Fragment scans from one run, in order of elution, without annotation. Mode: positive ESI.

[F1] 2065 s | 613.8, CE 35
324.3: 999 / 553.8: 743 / 566.9: 302

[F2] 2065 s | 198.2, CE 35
95.1: 999 / 83.0: 877 / 96.9: 714 / 139.1: 632 / 156.0: 594 / 86.0: 565 / 142.0: 504 / 163.1: 483 / 180.1: 474 / 110.9: 416 / 114.0: 383 / 69.0: 370 / 181.1: 333 / 78.5: 243 / 92.9: 236 / 135.2: 213 / 66.9: 183 / 157.1: 172 / 198.2: 169 / 120.6: 145 / 125.0: 106

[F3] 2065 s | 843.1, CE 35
839.9: 999 / 824.9: 502 / 816.4: 442 / 431.6: 407

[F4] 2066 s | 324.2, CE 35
268.1: 999

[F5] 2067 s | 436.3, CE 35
391.1: 999 / 390.0: 410 / 260.3: 208 / 149.3: 87 / 259.1: 49

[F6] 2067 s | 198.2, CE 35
95.0: 999 / 128.2: 948 / 99.9: 884 / 107.1: 846 / 97.0: 721 / 179.9: 573 / 71.8: 563 / 93.1: 500 / 156.1: 484 / 86.2: 483 / 121.1: 469 / 82.8: 427 / 135.0: 395 / 95.8: 392 / 139.4: 380 / 125.1: 230 / 79.0: 156

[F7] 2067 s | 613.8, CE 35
596.6: 999 / 405.7: 752 / 301.2: 138

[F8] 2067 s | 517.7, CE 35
500.0: 999

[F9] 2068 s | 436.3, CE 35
391.0: 999

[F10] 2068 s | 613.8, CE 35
299.7: 999 / 577.0: 667

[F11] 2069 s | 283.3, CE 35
265.3: 999 / 185.1: 363 / 176.8: 256 / 109.0: 228 / 207.2: 173 / 168.9: 143 / 195.1: 121 / 266.4: 112 / 98.6: 110 / 166.9: 92 / 177.4: 70 / 191.2: 64 / 134.9: 64

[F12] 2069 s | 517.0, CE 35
350.0: 999 / 470.7: 485 / 473.0: 266

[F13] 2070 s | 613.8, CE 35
596.4: 999 / 603.0: 485 / 455.2: 417 / 371.2: 357 / 547.0: 272 / 567.5: 147

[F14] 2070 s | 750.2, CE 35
652.6: 999

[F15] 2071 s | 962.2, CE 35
763.8: 999 / 844.9: 923 / 660.7: 389

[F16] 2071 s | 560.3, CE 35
541.0: 999 / 523.7: 817 / 485.5: 677

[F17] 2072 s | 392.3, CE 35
148.9: 999 / 234.0: 308 / 261.2: 186 / 149.9: 145 / 256.1: 100 / 384.6: 87 / 279.0: 61 / 279.7: 55

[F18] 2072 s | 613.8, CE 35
364.1: 999

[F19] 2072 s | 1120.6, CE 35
1120.2: 999 / 844.3: 968

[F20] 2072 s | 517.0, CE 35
492.6: 999 / 494.2: 981 / 481.0: 964 / 271.0: 893 / 301.1: 532 / 276.9: 523 / 499.0: 290 / 455.5: 202 / 178.6: 201 / 198.0: 149

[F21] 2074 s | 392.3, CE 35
167.1: 999 / 261.8: 653 / 280.1: 406 / 149.1: 345 / 167.9: 297 / 392.0: 146 / 360.9: 144 / 334.4: 88

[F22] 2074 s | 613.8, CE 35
415.3: 999 / 509.8: 630 / 575.8: 239

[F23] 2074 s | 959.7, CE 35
898.5: 999

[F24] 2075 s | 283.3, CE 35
265.2: 999 / 259.9: 227 / 241.5: 200 / 177.2: 177 / 183.2: 150 / 246.8: 118 / 237.3: 118 / 149.5: 110 / 239.1: 102 / 167.2: 77 / 191.2: 66 / 221.1: 51

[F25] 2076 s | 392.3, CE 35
280.1: 999 / 150.1: 951 / 279.2: 457 / 148.8: 416 / 113.0: 300 / 261.9: 188 / 141.0: 104

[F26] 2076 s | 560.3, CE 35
513.9: 999 / 542.4: 542

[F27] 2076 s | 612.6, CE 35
414.1: 999 / 524.2: 835 / 577.4: 817 / 314.1: 657 / 174.0: 353 / 592.9: 320

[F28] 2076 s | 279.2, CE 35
204.9: 999 / 149.1: 400 / 218.7: 186 / 189.1: 61 / 167.0: 55

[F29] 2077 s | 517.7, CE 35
461.4: 999 / 403.2: 485 / 497.1: 367

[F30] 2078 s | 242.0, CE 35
201.0: 999 / 79.1: 532 / 159.2: 264 / 209.1: 202 / 223.2: 106 / 228.0: 89

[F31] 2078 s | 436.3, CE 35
392.2: 999 / 239.0: 566 / 377.9: 548 / 299.0: 309 / 419.2: 263 / 177.1: 243 / 189.1: 175

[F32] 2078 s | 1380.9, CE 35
1193.7: 999 / 912.0: 833

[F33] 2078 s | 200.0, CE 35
158.8: 999 / 191.1: 130 / 179.9: 105 / 122.0: 91 / 82.1: 42 / 164.3: 42

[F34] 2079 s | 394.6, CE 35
377.1: 999 / 373.4: 429 / 265.2: 249 / 261.0: 155 / 186.3: 143 / 353.7: 143 / 285.0: 131 / 253.0: 115 / 359.1: 115 / 235.3: 97

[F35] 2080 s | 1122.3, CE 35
990.1: 999 / 890.1: 613 / 1122.3: 588 / 666.4: 510 / 990.9: 263

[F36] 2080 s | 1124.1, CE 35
992.3: 999

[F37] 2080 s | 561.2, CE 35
291.3: 999 / 543.2: 903 / 470.1: 683

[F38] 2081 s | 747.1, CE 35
738.1: 999 / 708.7: 301 / 718.8: 152

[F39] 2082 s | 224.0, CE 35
183.0: 999 / 207.1: 752 / 208.0: 91 / 110.9: 84 / 180.0: 72 / 177.9: 68

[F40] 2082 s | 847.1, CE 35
773.3: 999

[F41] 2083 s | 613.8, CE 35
378.9: 999

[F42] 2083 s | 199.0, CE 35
189.9: 999 / 158.0: 920 / 181.1: 739 / 107.0: 644 / 171.0: 129 / 97.0: 99

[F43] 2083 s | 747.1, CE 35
687.3: 999

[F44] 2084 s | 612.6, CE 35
155.8: 999 / 187.5: 522

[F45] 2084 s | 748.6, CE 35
511.0: 999

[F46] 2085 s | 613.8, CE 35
415.2: 999 / 193.8: 404

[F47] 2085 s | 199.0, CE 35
158.1: 999 / 111.9: 987 / 180.9: 977 / 95.9: 506 / 135.2: 343 / 109.0: 221 / 163.0: 125

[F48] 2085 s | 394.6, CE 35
377.3: 999 / 280.7: 326 / 305.6: 266 / 364.6: 261 / 331.1: 160 / 362.6: 150 / 209.3: 107 / 378.5: 42

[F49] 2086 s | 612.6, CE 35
568.1: 999 / 271.2: 953 / 242.9: 793 / 499.2: 705 / 569.9: 450 / 570.8: 400 / 292.8: 389 / 595.5: 210

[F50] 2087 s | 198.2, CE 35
94.9: 999 / 156.9: 906 / 121.0: 834 / 97.0: 782 / 93.1: 692 / 180.0: 626 / 111.2: 436 / 83.0: 436 / 68.9: 393 / 107.0: 362 / 198.3: 353 / 128.1: 339 / 153.8: 335 / 99.8: 288 / 142.1: 283 / 85.1: 239 / 109.2: 190 / 189.4: 181 / 125.1: 150 / 152.3: 131 / 109.9: 116 / 72.0: 103 / 113.1: 97 / 164.3: 95 / 67.1: 82 / 71.1: 75 / 86.0: 74 / 139.3: 74

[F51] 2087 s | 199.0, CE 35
158.0: 999 / 181.1: 734 / 178.6: 509 / 96.8: 479 / 163.0: 408 / 93.1: 344 / 79.1: 284 / 94.9: 254 / 129.2: 233 / 107.0: 215 / 108.2: 209 / 140.2: 204 / 124.0: 172 / 86.1: 153 / 110.1: 144 / 111.9: 112 / 125.1: 97 / 142.9: 92 / 152.9: 80 / 68.7: 73 / 74.1: 57 / 114.2: 57 / 109.0: 52 / 171.1: 52

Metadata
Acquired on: LTQ-FT (Thermo Fisher Scientific)
Sample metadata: blank or medium control
Title: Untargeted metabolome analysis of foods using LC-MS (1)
